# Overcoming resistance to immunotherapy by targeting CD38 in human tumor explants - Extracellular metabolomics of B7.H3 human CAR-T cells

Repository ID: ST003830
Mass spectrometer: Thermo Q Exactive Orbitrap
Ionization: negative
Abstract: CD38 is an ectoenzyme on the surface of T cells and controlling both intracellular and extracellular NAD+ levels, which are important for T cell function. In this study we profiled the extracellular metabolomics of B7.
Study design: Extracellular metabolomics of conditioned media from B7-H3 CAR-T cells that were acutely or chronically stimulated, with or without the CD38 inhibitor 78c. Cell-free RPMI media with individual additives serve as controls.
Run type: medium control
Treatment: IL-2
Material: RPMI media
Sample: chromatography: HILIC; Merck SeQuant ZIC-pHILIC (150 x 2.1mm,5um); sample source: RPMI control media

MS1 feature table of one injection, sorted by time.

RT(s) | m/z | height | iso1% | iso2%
454 | 451.072 | 2.7e5 | - | -
454 | 437.110 | 2.4e5 | - | -
455 | 277.056 | 2.2e6 | 12 | -
455 | 265.056 | 2.0e6 | 12 | -
455 | 399.096 | 1.2e6 | - | -
455 | 237.124 | 1.0e6 | - | -
455 | 420.119 | 8.8e5 | - | -
455 | 169.014 | 8.2e5 | - | -
455 | 453.088 | 7.8e5 | 21 | -
455 | 333.012 | 6.4e5 | - | -
455 | 181.063 | 5.9e5 | - | -
455 | 159.029 | 5.6e5 | - | -
455 | 332.134 | 4.7e5 | - | -
455 | 391.154 | 4.7e5 | - | -
455 | 249.061 | 3.7e5 | - | -
455 | 163.112 | 3.6e5 | - | -
455 | 530.119 | 2.9e5 | - | -
455 | 162.960 | 2.7e5 | - | -
455 | 265.044 | 2.5e5 | - | -
455 | 253.092 | 2.5e5 | - | -
455 | 139.003 | 2.4e5 | - | -
456 | 259.045 | 2.6e6 | - | -
456 | 354.031 | 2.4e6 | 13 | -
456 | 163.040 | 1.8e6 | 10 | -
456 | 531.115 | 1.1e6 | 24 | -
456 | 119.050 | 1.0e6 | - | -
456 | 364.038 | 9.7e5 | - | -
456 | 189.090 | 9.1e5 | - | -
456 | 361.140 | 8.1e5 | - | -
456 | 260.054 | 7.5e5 | - | -
456 | 153.019 | 7.1e5 | - | -
456 | 586.178 | 7.1e5 | 30 | -
456 | 405.104 | 6.4e5 | - | -
456 | 442.016 | 6.3e5 | - | -
456 | 218.022 | 5.6e5 | - | -
456 | 339.110 | 4.4e5 | - | -
456 | 291.072 | 4.3e5 | - | -
456 | 212.075 | 3.7e5 | - | -
456 | 286.555 | 3.2e5 | - | -
456 | 80.965 | 3.1e5 | - | -
456 | 464.117 | 3.1e5 | - | -
456 | 219.050 | 3.0e5 | - | -
456 | 290.007 | 2.8e5 | - | -
456 | 162.056 | 2.6e5 | - | -
457 | 393.149 | 1.1e6 | - | -
457 | 352.088 | 6.1e5 | 22 | 32
457 | 476.104 | 4.5e5 | 38 | -
457 | 379.122 | 3.4e5 | - | -
457 | 294.179 | 3.3e5 | - | -
457 | 176.020 | 2.7e5 | - | -
457 | 217.083 | 2.7e5 | - | -
457 | 134.061 | 2.5e5 | - | -
457 | 409.123 | 2.5e5 | - | -
458 | 168.077 | 2.3e6 | - | -
458 | 180.058 | 1.2e6 | - | -
458 | 180.077 | 5.1e5 | - | -
458 | 261.046 | 2.7e5 | - | -
458 | 534.145 | 2.6e5 | - | -
458 | 400.100 | 2.5e5 | - | -
460 | 573.115 | 2.6e6 | 26 | 16
460 | 264.076 | 1.6e6 | - | -
460 | 374.077 | 1.5e6 | - | -
460 | 232.924 | 1.4e6 | - | -
460 | 142.014 | 1.3e6 | - | -
460 | 300.039 | 1.2e6 | - | -
460 | 252.087 | 1.1e6 | - | -
460 | 286.053 | 1.1e6 | - | -
460 | 148.043 | 8.1e5 | - | -
460 | 203.036 | 5.5e5 | - | -
460 | 242.040 | 5.3e5 | - | -
460 | 391.068 | 4.3e5 | - | -
460 | 440.119 | 3.7e5 | - | -
460 | 189.076 | 3.5e5 | - | -
460 | 303.984 | 3.2e5 | - | -
460 | 381.030 | 3.1e5 | - | -
460 | 456.131 | 2.9e5 | - | -
460 | 178.051 | 2.7e5 | - | -
460 | 287.969 | 2.6e5 | - | -
460 | 180.001 | 2.5e5 | - | -
461 | 208.993 | 2.6e6 | - | -
461 | 286.970 | 2.4e6 | - | -
461 | 218.035 | 1.8e6 | - | -
461 | 304.980 | 1.2e6 | - | -
461 | 305.032 | 8.7e5 | - | -
461 | 207.996 | 7.4e5 | - | -
461 | 285.973 | 6.7e5 | - | -
461 | 232.050 | 5.5e5 | - | -
461 | 249.042 | 4.2e5 | - | -
461 | 364.947 | 3.8e5 | - | -
461 | 221.047 | 2.9e5 | - | -
461 | 345.082 | 2.8e5 | - | -
461 | 373.058 | 2.6e5 | - | -
462 | 328.048 | 3.2e5 | - | -
462 | 263.057 | 2.6e5 | - | -
463 | 393.092 | 5.5e5 | - | -
463 | 278.068 | 4.7e5 | - | -
463 | 258.920 | 4.0e5 | - | -
464 | 219.175 | 3.3e5 | - | -
464 | 388.001 | 2.8e5 | - | -
465 | 406.062 | 6.2e5 | 26 | -
